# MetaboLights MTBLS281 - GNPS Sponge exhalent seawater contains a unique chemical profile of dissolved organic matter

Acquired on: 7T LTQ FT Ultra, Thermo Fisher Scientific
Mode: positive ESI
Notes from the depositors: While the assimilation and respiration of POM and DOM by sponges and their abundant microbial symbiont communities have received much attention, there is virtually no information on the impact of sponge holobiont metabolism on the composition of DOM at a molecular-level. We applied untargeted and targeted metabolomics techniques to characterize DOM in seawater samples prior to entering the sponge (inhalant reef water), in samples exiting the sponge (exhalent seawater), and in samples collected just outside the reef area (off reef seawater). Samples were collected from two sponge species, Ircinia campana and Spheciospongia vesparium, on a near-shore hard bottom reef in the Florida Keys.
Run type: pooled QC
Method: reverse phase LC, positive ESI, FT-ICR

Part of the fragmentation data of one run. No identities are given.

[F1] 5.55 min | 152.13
| m/z | rel. int. |
|---|---|
| 82.915 | 14 |
| 86.052 | 3 |
| 96.055 | 8 |
| 106.968 | 7 |
| 109.027 | 9 |
| 109.944 | 59 |
| 111.012 | 15 |
| 111.945 | 14 |
| 124.027 | 28 |
| 125.072 | 10 |
| 131.085 | 4 |
| 134.060 | 68 |
| 134.925 | 100 |

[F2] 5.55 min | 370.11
| m/z | rel. int. |
|---|---|
| 306.129 | 4 |
| 308.093 | 5 |
| 310.081 | 7 |
| 324.139 | 11 |
| 325.095 | 12 |
| 326.145 | 10 |
| 333.185 | 4 |
| 334.119 | 14 |
| 335.166 | 5 |
| 351.207 | 23 |
| 352.113 | 100 |
| 352.996 | 36 |

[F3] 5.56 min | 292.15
| m/z | rel. int. |
|---|---|
| 174.069 | 4 |
| 204.013 | 13 |
| 205.915 | 7 |
| 214.194 | 4 |
| 218.159 | 4 |
| 219.251 | 4 |
| 228.121 | 3 |
| 230.087 | 12 |
| 230.992 | 6 |
| 232.074 | 16 |
| 233.128 | 8 |
| 234.111 | 5 |
| 245.176 | 4 |
| 246.194 | 19 |
| 247.200 | 8 |
| 247.998 | 14 |
| 249.985 | 6 |
| 255.296 | 4 |
| 256.141 | 12 |
| 257.095 | 8 |
| 260.719 | 4 |
| 261.297 | 3 |
| 262.172 | 4 |
| 264.088 | 21 |
| 265.151 | 4 |
| 273.158 | 6 |
| 274.105 | 100 |
| 275.121 | 31 |

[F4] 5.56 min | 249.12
| m/z | rel. int. |
|---|---|
| 161.025 | 3 |
| 163.142 | 3 |
| 187.235 | 3 |
| 189.194 | 5 |
| 190.140 | 11 |
| 192.056 | 5 |
| 203.003 | 16 |
| 204.166 | 18 |
| 205.017 | 14 |
| 206.194 | 3 |
| 207.071 | 11 |
| 217.269 | 3 |
| 220.989 | 9 |
| 230.140 | 7 |
| 231.086 | 100 |
| 232.082 | 17 |

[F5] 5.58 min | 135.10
| m/z | rel. int. |
|---|---|
| 72.918 | 50 |
| 88.934 | 100 |
| 117.004 | 56 |

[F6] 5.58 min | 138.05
| m/z | rel. int. |
|---|---|
| 68.975 | 16 |
| 71.911 | 10 |
| 80.906 | 4 |
| 81.972 | 7 |
| 93.971 | 9 |
| 95.950 | 100 |
| 96.969 | 28 |
| 108.049 | 5 |
| 109.029 | 3 |
| 110.068 | 71 |
| 111.084 | 52 |
| 120.065 | 62 |
| 120.995 | 19 |
| 124.079 | 4 |

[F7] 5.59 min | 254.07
| m/z | rel. int. |
|---|---|
| 83.939 | 15 |
| 101.947 | 99 |
| 130.045 | 4 |
| 154.123 | 5 |
| 162.079 | 11 |
| 164.984 | 4 |
| 176.143 | 4 |
| 179.926 | 43 |
| 182.140 | 4 |
| 191.044 | 5 |
| 192.142 | 7 |
| 194.084 | 12 |
| 195.098 | 5 |
| 207.095 | 6 |
| 208.026 | 12 |
| 209.094 | 9 |
| 210.038 | 8 |
| 211.956 | 6 |
| 217.048 | 4 |
| 218.069 | 7 |
| 221.222 | 6 |
| 222.015 | 5 |
| 224.157 | 6 |
| 226.068 | 9 |
| 235.056 | 38 |
| 236.034 | 100 |
| 237.005 | 14 |
| 244.804 | 10 |

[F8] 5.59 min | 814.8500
| m/z | rel. int. |
|---|---|
| 388.263 | 18 |
| 415.984 | 12 |
| 451.205 | 19 |
| 477.092 | 13 |
| 479.318 | 21 |
| 500.323 | 16 |
| 576.891 | 25 |
| 596.209 | 23 |
| 615.460 | 27 |
| 651.698 | 14 |
| 687.051 | 15 |
| 689.208 | 23 |
| 699.382 | 14 |
| 716.926 | 20 |
| 719.442 | 29 |
| 733.001 | 26 |
| 734.297 | 42 |
| 743.129 | 14 |
| 752.351 | 18 |
| 753.344 | 33 |
| 769.735 | 46 |
| 770.537 | 20 |
| 771.445 | 23 |
| 777.956 | 26 |
| 795.998 | 100 |
| 796.879 | 84 |
| 797.475 | 27 |
| 805.183 | 16 |

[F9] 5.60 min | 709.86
| m/z | rel. int. |
|---|---|
| 302.999 | 5 |
| 352.173 | 5 |
| 378.246 | 7 |
| 445.210 | 9 |
| 562.516 | 14 |
| 565.232 | 6 |
| 585.144 | 5 |
| 588.231 | 9 |
| 604.279 | 6 |
| 611.300 | 6 |
| 612.204 | 5 |
| 620.851 | 10 |
| 629.373 | 8 |
| 630.278 | 5 |
| 634.427 | 8 |
| 645.186 | 12 |
| 647.268 | 20 |
| 648.036 | 5 |
| 649.534 | 13 |
| 656.214 | 8 |
| 657.194 | 5 |
| 665.183 | 28 |
| 666.369 | 25 |
| 673.020 | 27 |
| 674.031 | 23 |
| 690.304 | 5 |
| 691.008 | 100 |
| 692.076 | 75 |

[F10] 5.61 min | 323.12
| m/z | rel. int. |
|---|---|
| 166.147 | 3 |
| 210.018 | 3 |
| 234.144 | 3 |
| 261.093 | 4 |
| 262.213 | 4 |
| 276.199 | 3 |
| 277.074 | 20 |
| 278.132 | 4 |
| 279.100 | 11 |
| 287.080 | 8 |
| 293.101 | 4 |
| 295.157 | 6 |
| 304.199 | 5 |
| 305.112 | 100 |
| 305.975 | 21 |

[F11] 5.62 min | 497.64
| m/z | rel. int. |
|---|---|
| 391.193 | 3 |
| 414.985 | 4 |
| 419.211 | 5 |
| 435.195 | 9 |
| 436.161 | 5 |
| 451.147 | 10 |
| 452.206 | 8 |
| 453.139 | 8 |
| 454.249 | 9 |
| 461.009 | 11 |
| 462.033 | 8 |
| 466.158 | 3 |
| 479.082 | 100 |
| 480.096 | 46 |
| 481.125 | 7 |
| 488.223 | 4 |

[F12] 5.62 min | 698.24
| m/z | rel. int. |
|---|---|
| 319.131 | 15 |
| 560.419 | 6 |
| 572.488 | 7 |
| 582.172 | 6 |
| 590.219 | 9 |
| 592.376 | 13 |
| 595.121 | 6 |
| 600.116 | 13 |
| 609.213 | 6 |
| 618.193 | 9 |
| 623.082 | 7 |
| 626.631 | 6 |
| 632.302 | 5 |
| 636.198 | 23 |
| 637.301 | 6 |
| 644.471 | 5 |
| 645.018 | 10 |
| 651.756 | 8 |
| 653.769 | 6 |
| 654.382 | 14 |
| 661.954 | 15 |
| 663.184 | 24 |
| 676.480 | 9 |
| 679.384 | 27 |
| 680.099 | 100 |
| 681.262 | 37 |
| 688.065 | 8 |
| 689.885 | 8 |

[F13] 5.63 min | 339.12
| m/z | rel. int. |
|---|---|
| 207.038 | 7 |
| 275.043 | 6 |
| 277.051 | 14 |
| 278.194 | 7 |
| 279.146 | 5 |
| 280.105 | 3 |
| 292.226 | 4 |
| 293.048 | 11 |
| 294.169 | 5 |
| 295.227 | 10 |
| 303.071 | 15 |
| 304.220 | 4 |
| 320.135 | 13 |
| 321.126 | 100 |
| 322.061 | 15 |

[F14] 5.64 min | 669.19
| m/z | rel. int. |
|---|---|
| 358.249 | 4 |
| 456.379 | 4 |
| 463.193 | 5 |
| 482.943 | 4 |
| 489.870 | 11 |
| 521.561 | 5 |
| 554.034 | 5 |
| 570.991 | 10 |
| 589.223 | 4 |
| 590.734 | 4 |
| 593.167 | 5 |
| 594.503 | 6 |
| 597.323 | 4 |
| 605.888 | 4 |
| 607.173 | 5 |
| 616.974 | 6 |
| 620.011 | 8 |
| 623.185 | 7 |
| 628.395 | 7 |
| 632.100 | 6 |
| 633.062 | 20 |
| 634.017 | 9 |
| 647.086 | 6 |
| 649.009 | 4 |
| 650.241 | 35 |
| 651.095 | 100 |
| 652.121 | 24 |
| 659.517 | 8 |

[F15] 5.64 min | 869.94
| m/z | rel. int. |
|---|---|
| 312.159 | 14 |
| 371.359 | 25 |
| 399.900 | 17 |
| 403.222 | 14 |
| 439.328 | 11 |
| 472.224 | 14 |
| 516.967 | 18 |
| 547.194 | 11 |
| 594.783 | 13 |
| 635.405 | 19 |
| 692.920 | 23 |
| 705.415 | 11 |
| 717.338 | 19 |
| 727.187 | 15 |
| 741.560 | 12 |
| 762.365 | 11 |
| 789.696 | 51 |
| 797.400 | 26 |
| 807.341 | 20 |
| 816.560 | 14 |
| 825.128 | 47 |
| 833.260 | 13 |
| 834.127 | 34 |
| 840.508 | 23 |
| 851.093 | 92 |
| 852.013 | 100 |
| 852.775 | 28 |
| 853.474 | 38 |

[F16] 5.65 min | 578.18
| m/z | rel. int. |
|---|---|
| 338.377 | 3 |
| 417.429 | 3 |
| 421.012 | 5 |
| 428.055 | 3 |
| 434.735 | 3 |
| 488.004 | 6 |
| 490.069 | 4 |
| 498.110 | 8 |
| 503.555 | 4 |
| 507.672 | 3 |
| 513.779 | 6 |
| 516.227 | 12 |
| 517.092 | 6 |
| 532.100 | 14 |
| 533.186 | 15 |
| 534.198 | 11 |
| 535.049 | 5 |
| 541.212 | 3 |
| 541.991 | 17 |
| 543.015 | 12 |
| 545.931 | 3 |
| 547.132 | 5 |
| 548.384 | 4 |
| 559.240 | 34 |
| 560.123 | 100 |
| 560.998 | 47 |
| 568.769 | 3 |
| 569.380 | 8 |

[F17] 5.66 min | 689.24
| m/z | rel. int. |
|---|---|
| 338.054 | 4 |
| 377.219 | 4 |
| 402.242 | 4 |
| 410.111 | 4 |
| 474.369 | 5 |
| 479.138 | 4 |
| 503.200 | 5 |
| 528.397 | 6 |
| 571.232 | 5 |
| 581.679 | 4 |
| 600.176 | 4 |
| 609.007 | 9 |
| 611.115 | 5 |
| 625.169 | 4 |
| 628.141 | 4 |
| 639.566 | 6 |
| 643.114 | 9 |
| 644.221 | 6 |
| 644.886 | 10 |
| 648.776 | 7 |
| 652.350 | 4 |
| 653.127 | 23 |
| 654.041 | 14 |
| 658.399 | 5 |
| 670.206 | 21 |
| 671.150 | 100 |
| 672.139 | 25 |
| 676.557 | 7 |

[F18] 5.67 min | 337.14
| m/z | rel. int. |
|---|---|
| 246.144 | 4 |
| 272.992 | 4 |
| 275.134 | 8 |
| 277.064 | 7 |
| 291.111 | 15 |
| 292.034 | 9 |
| 293.117 | 13 |
| 301.005 | 9 |
| 304.910 | 4 |
| 309.139 | 5 |
| 318.178 | 12 |
| 319.096 | 100 |
| 320.070 | 18 |

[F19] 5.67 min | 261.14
| m/z | rel. int. |
|---|---|
| 85.943 | 25 |
| 131.983 | 86 |
| 176.164 | 4 |
| 198.060 | 5 |
| 198.997 | 5 |
| 200.015 | 5 |
| 202.076 | 8 |
| 203.076 | 5 |
| 215.090 | 16 |
| 216.113 | 10 |
| 216.963 | 14 |
| 218.157 | 8 |
| 218.997 | 80 |
| 229.020 | 5 |
| 233.071 | 13 |
| 242.216 | 5 |
| 243.093 | 100 |
| 244.112 | 53 |

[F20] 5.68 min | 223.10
| m/z | rel. int. |
|---|---|
| 102.079 | 21 |
| 102.895 | 6 |
| 130.022 | 5 |
| 138.962 | 4 |
| 147.978 | 63 |
| 149.003 | 20 |
| 150.041 | 4 |
| 150.987 | 4 |
| 160.957 | 5 |
| 162.158 | 10 |
| 163.031 | 23 |
| 163.976 | 17 |
| 165.053 | 8 |
| 166.031 | 6 |
| 167.027 | 4 |
| 176.042 | 7 |
| 177.011 | 37 |
| 178.001 | 56 |
| 179.047 | 25 |
| 179.925 | 6 |
| 181.035 | 6 |
| 186.958 | 8 |
| 194.089 | 4 |
| 194.984 | 18 |
| 204.036 | 27 |
| 205.075 | 100 |
| 205.960 | 19 |
| 207.138 | 9 |

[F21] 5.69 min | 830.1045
| m/z | rel. int. |
|---|---|
| 278.030 | 8 |
| 302.919 | 16 |
| 393.281 | 8 |
| 423.093 | 8 |
| 469.989 | 22 |
| 477.294 | 17 |
| 478.072 | 12 |
| 487.256 | 8 |
| 511.003 | 12 |
| 516.176 | 10 |
| 549.885 | 10 |
| 630.758 | 11 |
| 638.254 | 8 |
| 679.409 | 11 |
| 702.183 | 19 |
| 716.266 | 8 |
| 732.390 | 13 |
| 748.222 | 23 |
| 752.225 | 17 |
| 768.474 | 12 |
| 786.158 | 24 |
| 792.091 | 10 |
| 792.995 | 17 |
| 798.256 | 15 |
| 808.438 | 29 |
| 811.241 | 67 |
| 812.132 | 100 |
| 813.324 | 32 |

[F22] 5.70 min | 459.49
| m/z | rel. int. |
|---|---|
| 309.173 | 5 |
| 372.155 | 4 |
| 379.088 | 5 |
| 383.153 | 6 |
| 395.029 | 5 |
| 397.202 | 9 |
| 398.173 | 5 |
| 398.791 | 4 |
| 400.238 | 5 |
| 406.248 | 4 |
| 413.079 | 10 |
| 414.166 | 7 |
| 415.215 | 17 |
| 416.204 | 9 |
| 423.043 | 14 |
| 424.053 | 19 |
| 425.163 | 6 |
| 441.062 | 100 |
| 441.653 | 11 |
| 442.161 | 70 |
| 443.115 | 12 |
| 449.694 | 3 |

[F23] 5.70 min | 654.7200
| m/z | rel. int. |
|---|---|
| 378.379 | 4 |
| 420.035 | 8 |
| 477.312 | 4 |
| 480.315 | 4 |
| 523.252 | 4 |
| 532.062 | 4 |
| 548.253 | 5 |
| 548.951 | 6 |
| 555.957 | 4 |
| 565.858 | 6 |
| 568.328 | 4 |
| 592.230 | 8 |
| 593.139 | 4 |
| 595.084 | 5 |
| 600.856 | 19 |
| 602.134 | 4 |
| 608.331 | 9 |
| 609.282 | 6 |
| 609.860 | 9 |
| 610.588 | 23 |
| 611.318 | 10 |
| 618.035 | 18 |
| 618.967 | 22 |
| 620.509 | 4 |
| 635.674 | 11 |
| 636.237 | 100 |
| 637.160 | 61 |
| 646.329 | 6 |

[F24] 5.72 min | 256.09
| m/z | rel. int. |
|---|---|
| 76.028 | 5 |
| 83.869 | 6 |
| 102.001 | 51 |
| 102.931 | 8 |
| 149.985 | 82 |
| 179.862 | 8 |
| 181.018 | 4 |
| 181.934 | 89 |
| 183.999 | 6 |
| 195.103 | 5 |
| 196.020 | 12 |
| 197.111 | 4 |
| 198.126 | 7 |
| 200.165 | 5 |
| 209.204 | 5 |
| 210.055 | 16 |
| 211.065 | 10 |
| 212.081 | 53 |
| 213.071 | 7 |
| 214.070 | 5 |
| 220.096 | 9 |
| 221.053 | 5 |
| 226.989 | 12 |
| 228.185 | 10 |
| 237.128 | 30 |
| 238.101 | 100 |
| 239.045 | 20 |
| 241.027 | 7 |

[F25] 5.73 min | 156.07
| m/z | rel. int. |
|---|---|
| 84.009 | 4 |
| 85.997 | 3 |
| 96.018 | 9 |
| 97.067 | 6 |
| 109.967 | 25 |
| 111.995 | 10 |
| 112.903 | 5 |
| 113.885 | 100 |
| 124.050 | 3 |
| 127.955 | 29 |
| 137.945 | 74 |
| 139.052 | 17 |
| 156.073 | 25 |

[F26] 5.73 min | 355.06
| m/z | rel. int. |
|---|---|
| 269.056 | 3 |
| 291.236 | 5 |
| 292.236 | 6 |
| 293.083 | 6 |
| 294.044 | 4 |
| 295.244 | 5 |
| 309.102 | 9 |
| 310.210 | 8 |
| 311.219 | 10 |
| 318.170 | 7 |
| 319.090 | 12 |
| 320.256 | 3 |
| 323.238 | 4 |
| 327.238 | 5 |
| 336.132 | 33 |
| 337.147 | 100 |
| 338.084 | 14 |

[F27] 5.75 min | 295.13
| m/z | rel. int. |
|---|---|
| 208.109 | 3 |
| 231.024 | 4 |
| 233.034 | 4 |
| 234.077 | 7 |
| 235.071 | 5 |
| 248.068 | 4 |
| 249.106 | 16 |
| 250.078 | 6 |
| 251.146 | 10 |
| 259.035 | 4 |
| 263.160 | 3 |
| 265.189 | 4 |
| 267.199 | 4 |
| 276.148 | 14 |
| 277.072 | 100 |
| 278.173 | 16 |

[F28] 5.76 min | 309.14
| m/z | rel. int. |
|---|---|
| 204.198 | 4 |
| 220.165 | 3 |
| 247.116 | 6 |
| 248.097 | 5 |
| 249.118 | 4 |
| 262.142 | 6 |
| 263.091 | 14 |
| 264.137 | 12 |
| 265.153 | 13 |
| 273.043 | 7 |
| 281.182 | 5 |
| 290.174 | 27 |
| 291.071 | 100 |
| 292.009 | 17 |

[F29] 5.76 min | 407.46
| m/z | rel. int. |
|---|---|
| 283.289 | 3 |
| 318.184 | 3 |
| 327.190 | 4 |
| 343.116 | 3 |
| 345.028 | 4 |
| 346.155 | 6 |
| 347.097 | 5 |
| 348.091 | 3 |
| 361.136 | 10 |
| 362.172 | 13 |
| 363.132 | 16 |
| 364.080 | 8 |
| 371.019 | 9 |
| 372.129 | 8 |
| 377.135 | 3 |
| 389.060 | 100 |
| 390.119 | 51 |
| 391.155 | 5 |

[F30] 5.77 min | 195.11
| m/z | rel. int. |
|---|---|
| 88.901 | 8 |
| 106.936 | 4 |
| 108.010 | 8 |
| 132.934 | 11 |
| 134.957 | 8 |
| 137.943 | 6 |
| 139.143 | 5 |
| 149.058 | 15 |
| 151.048 | 34 |
| 152.060 | 4 |
| 153.050 | 13 |
| 162.932 | 3 |
| 167.166 | 11 |
| 176.129 | 4 |
| 177.027 | 100 |
| 177.981 | 9 |

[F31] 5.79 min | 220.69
| m/z | rel. int. |
|---|---|
| 97.892 | 6 |
| 116.020 | 25 |
| 136.086 | 5 |
| 137.116 | 4 |
| 139.093 | 5 |
| 147.100 | 5 |
| 160.068 | 6 |
| 161.035 | 9 |
| 162.098 | 6 |
| 163.006 | 4 |
| 164.080 | 4 |
| 173.987 | 13 |
| 175.022 | 18 |
| 176.074 | 12 |
| 177.028 | 14 |
| 177.963 | 13 |
| 179.044 | 18 |
| 188.123 | 7 |
| 188.975 | 4 |
| 190.073 | 6 |
| 192.059 | 23 |
| 193.043 | 13 |
| 202.043 | 64 |
| 203.064 | 100 |
| 204.056 | 14 |
| 206.207 | 4 |
| 211.213 | 6 |
| 212.234 | 5 |

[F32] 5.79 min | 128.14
| m/z | rel. int. |
|---|---|
| 81.960 | 3 |
| 82.921 | 31 |
| 84.013 | 3 |
| 84.979 | 4 |
| 85.957 | 11 |
| 100.951 | 15 |
| 109.888 | 15 |
| 110.954 | 100 |

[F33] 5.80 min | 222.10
| m/z | rel. int. |
|---|---|
| 87.963 | 19 |
| 101.987 | 11 |
| 116.007 | 4 |
| 129.997 | 10 |
| 146.925 | 4 |
| 147.975 | 100 |
| 161.977 | 4 |
| 164.173 | 4 |
| 176.061 | 3 |
| 178.050 | 5 |
| 179.935 | 9 |
| 203.057 | 6 |
| 204.080 | 40 |

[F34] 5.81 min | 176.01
| m/z | rel. int. |
|---|---|
| 85.948 | 3 |
| 98.856 | 8 |
| 119.930 | 8 |
| 129.958 | 51 |
| 132.144 | 6 |
| 133.118 | 10 |
| 134.100 | 10 |
| 134.977 | 5 |
| 143.871 | 4 |
| 147.017 | 16 |
| 148.125 | 46 |
| 157.075 | 5 |
| 158.064 | 100 |
| 159.018 | 18 |

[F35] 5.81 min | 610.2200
| m/z | rel. int. |
|---|---|
| 373.810 | 3 |
| 376.083 | 3 |
| 398.138 | 9 |
| 450.125 | 3 |
| 462.779 | 3 |
| 482.093 | 4 |
| 497.420 | 5 |
| 510.239 | 4 |
| 529.767 | 4 |
| 546.039 | 4 |
| 548.192 | 5 |
| 549.080 | 4 |
| 556.816 | 7 |
| 563.973 | 9 |
| 565.217 | 3 |
| 566.185 | 24 |
| 573.999 | 16 |
| 574.724 | 7 |
| 575.254 | 4 |
| 591.320 | 20 |
| 592.265 | 100 |
| 593.122 | 29 |
| 600.834 | 18 |
| 601.429 | 3 |

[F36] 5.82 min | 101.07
| m/z | rel. int. |
|---|---|
| 56.029 | 10 |
| 58.945 | 100 |
| 67.965 | 4 |
| 72.907 | 19 |
| 73.987 | 80 |
| 83.915 | 19 |
| 86.049 | 3 |

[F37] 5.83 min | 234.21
| m/z | rel. int. |
|---|---|
| 156.113 | 12 |
| 174.111 | 100 |
| 188.118 | 3 |
| 192.084 | 3 |
| 205.990 | 4 |
| 216.034 | 25 |

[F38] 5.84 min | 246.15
| m/z | rel. int. |
|---|---|
| 108.089 | 4 |
| 120.067 | 4 |
| 134.011 | 4 |
| 146.137 | 3 |
| 160.041 | 4 |
| 162.171 | 4 |
| 167.984 | 9 |
| 172.182 | 4 |
| 174.049 | 3 |
| 183.954 | 10 |
| 186.034 | 10 |
| 186.943 | 10 |
| 188.070 | 3 |
| 200.019 | 17 |
| 201.035 | 4 |
| 202.047 | 23 |
| 204.179 | 12 |
| 205.037 | 20 |
| 210.110 | 7 |
| 214.034 | 7 |
| 215.158 | 6 |
| 216.199 | 6 |
| 218.166 | 12 |
| 228.083 | 100 |
| 229.121 | 22 |
| 231.054 | 76 |
| 237.043 | 8 |

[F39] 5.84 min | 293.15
| m/z | rel. int. |
|---|---|
| 134.972 | 4 |
| 231.121 | 6 |
| 232.158 | 5 |
| 233.038 | 5 |
| 247.009 | 13 |
| 248.137 | 6 |
| 249.133 | 11 |
| 257.061 | 6 |
| 263.130 | 18 |
| 265.247 | 6 |
| 274.146 | 14 |
| 275.118 | 100 |
| 276.049 | 14 |

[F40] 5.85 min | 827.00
| m/z | rel. int. |
|---|---|
| 288.005 | 22 |
| 399.966 | 12 |
| 470.181 | 14 |
| 523.281 | 12 |
| 524.300 | 13 |
| 565.336 | 24 |
| 569.337 | 14 |
| 595.118 | 15 |
| 646.695 | 18 |
| 669.300 | 13 |
| 682.307 | 20 |
| 694.541 | 15 |
| 706.012 | 13 |
| 738.559 | 15 |
| 745.273 | 26 |
| 753.057 | 15 |
| 766.056 | 16 |
| 768.387 | 29 |
| 772.838 | 16 |
| 782.161 | 85 |
| 783.104 | 35 |
| 786.665 | 14 |
| 791.003 | 34 |
| 804.084 | 13 |
| 807.734 | 18 |
| 808.379 | 47 |
| 809.227 | 100 |
| 826.991 | 17 |

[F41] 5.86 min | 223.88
| m/z | rel. int. |
|---|---|
| 69.906 | 4 |
| 75.916 | 4 |
| 87.952 | 52 |
| 88.912 | 15 |
| 101.937 | 6 |
| 116.012 | 7 |
| 129.977 | 16 |
| 130.980 | 14 |
| 131.996 | 6 |
| 147.973 | 100 |
| 148.999 | 99 |
| 149.932 | 82 |
| 162.977 | 15 |
| 163.978 | 9 |
| 164.990 | 8 |
| 176.968 | 11 |
| 177.991 | 10 |
| 179.210 | 8 |
| 180.037 | 8 |
| 180.958 | 9 |
| 182.015 | 12 |
| 182.801 | 4 |
| 191.957 | 5 |
| 195.021 | 6 |
| 196.182 | 7 |
| 205.077 | 72 |
| 206.053 | 94 |
| 207.023 | 6 |

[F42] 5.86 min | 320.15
| m/z | rel. int. |
|---|---|
| 176.132 | 3 |
| 192.134 | 3 |
| 230.128 | 30 |
| 231.919 | 4 |
| 256.226 | 4 |
| 257.163 | 4 |
| 258.152 | 26 |
| 259.173 | 3 |
| 260.194 | 5 |
| 261.172 | 4 |
| 274.217 | 12 |
| 275.120 | 4 |
| 276.165 | 31 |
| 277.047 | 4 |
| 278.151 | 3 |
| 284.123 | 7 |
| 285.001 | 5 |
| 288.156 | 3 |
| 292.092 | 9 |
| 302.123 | 100 |
| 303.080 | 23 |
| 310.993 | 7 |

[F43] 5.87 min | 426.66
| m/z | rel. int. |
|---|---|
| 362.331 | 5 |
| 363.098 | 5 |
| 364.116 | 10 |
| 365.158 | 6 |
| 366.135 | 9 |
| 367.312 | 4 |
| 373.076 | 4 |
| 379.993 | 12 |
| 381.180 | 13 |
| 382.177 | 14 |
| 383.180 | 9 |
| 390.051 | 13 |
| 391.183 | 19 |
| 398.139 | 4 |
| 408.078 | 100 |
| 409.070 | 71 |
| 410.088 | 7 |

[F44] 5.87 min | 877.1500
| m/z | rel. int. |
|---|---|
| 278.964 | 6 |
| 322.833 | 8 |
| 328.987 | 7 |
| 355.382 | 10 |
| 374.115 | 19 |
| 521.306 | 11 |
| 625.255 | 6 |
| 661.046 | 9 |
| 702.229 | 6 |
| 706.174 | 12 |
| 708.583 | 20 |
| 716.197 | 8 |
| 766.074 | 7 |
| 770.234 | 4 |
| 772.516 | 6 |
| 789.560 | 8 |
| 797.471 | 8 |
| 803.368 | 5 |
| 814.023 | 24 |
| 823.336 | 8 |
| 831.253 | 10 |
| 832.425 | 7 |
| 840.078 | 6 |
| 844.220 | 6 |
| 858.370 | 29 |
| 859.059 | 50 |
| 860.121 | 12 |
| 877.161 | 100 |

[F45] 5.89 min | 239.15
| m/z | rel. int. |
|---|---|
| 88.912 | 39 |
| 132.958 | 100 |
| 150.967 | 10 |
| 165.006 | 5 |
| 176.996 | 31 |
| 179.191 | 4 |
| 193.011 | 10 |
| 194.160 | 3 |
| 195.069 | 13 |
| 197.002 | 3 |
| 211.050 | 4 |
| 221.019 | 68 |
| 222.037 | 9 |

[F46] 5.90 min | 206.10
| m/z | rel. int. |
|---|---|
| 160.093 | 7 |
| 162.157 | 4 |
| 164.078 | 5 |
| 178.180 | 7 |
| 188.055 | 50 |
| 188.994 | 100 |
| 191.158 | 3 |

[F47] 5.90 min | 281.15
| m/z | rel. int. |
|---|---|
| 208.234 | 3 |
| 209.111 | 3 |
| 216.133 | 6 |
| 219.068 | 8 |
| 221.028 | 5 |
| 222.032 | 6 |
| 235.109 | 12 |
| 236.198 | 3 |
| 237.083 | 9 |
| 245.055 | 6 |
| 246.106 | 3 |
| 249.183 | 5 |
| 253.217 | 4 |
| 262.155 | 8 |
| 263.065 | 100 |
| 264.033 | 11 |

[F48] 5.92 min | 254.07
| m/z | rel. int. |
|---|---|
| 83.902 | 9 |
| 102.000 | 86 |
| 130.027 | 6 |
| 148.060 | 3 |
| 162.048 | 9 |
| 179.138 | 4 |
| 180.017 | 41 |
| 181.040 | 3 |
| 190.135 | 3 |
| 192.194 | 4 |
| 193.199 | 7 |
| 194.126 | 8 |
| 195.100 | 4 |
| 196.113 | 3 |
| 197.143 | 4 |
| 207.175 | 5 |
| 208.147 | 19 |
| 209.126 | 6 |
| 210.131 | 7 |
| 212.090 | 8 |
| 216.995 | 5 |
| 217.989 | 8 |
| 222.011 | 5 |
| 235.106 | 39 |
| 236.032 | 100 |
| 237.123 | 9 |

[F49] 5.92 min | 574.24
| m/z | rel. int. |
|---|---|
| 493.716 | 5 |
| 494.249 | 100 |
| 539.005 | 7 |
| 543.097 | 12 |
| 555.163 | 4 |
| 556.029 | 19 |
| 557.074 | 8 |

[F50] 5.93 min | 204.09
| m/z | rel. int. |
|---|---|
| 125.955 | 31 |
| 130.056 | 12 |
| 138.043 | 7 |
| 144.074 | 4 |
| 146.011 | 4 |
| 147.073 | 3 |
| 157.933 | 7 |
| 162.020 | 10 |
| 168.048 | 22 |
| 172.079 | 4 |
| 175.955 | 18 |
| 185.934 | 100 |
| 186.977 | 6 |
| 189.129 | 3 |

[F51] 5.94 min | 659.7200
| m/z | rel. int. |
|---|---|
| 297.984 | 4 |
| 399.155 | 4 |
| 432.239 | 5 |
| 473.859 | 4 |
| 507.121 | 4 |
| 548.327 | 4 |
| 551.724 | 4 |
| 555.468 | 5 |
| 571.325 | 4 |
| 579.281 | 7 |
| 580.320 | 6 |
| 581.482 | 4 |
| 595.320 | 4 |
| 597.233 | 29 |
| 600.074 | 12 |
| 601.287 | 4 |
| 606.023 | 5 |
| 613.153 | 5 |
| 615.270 | 14 |
| 616.164 | 7 |
| 623.123 | 8 |
| 623.941 | 4 |
| 641.062 | 100 |
| 642.137 | 60 |
| 643.102 | 8 |
| 650.658 | 5 |
| 651.196 | 10 |
| 651.772 | 5 |
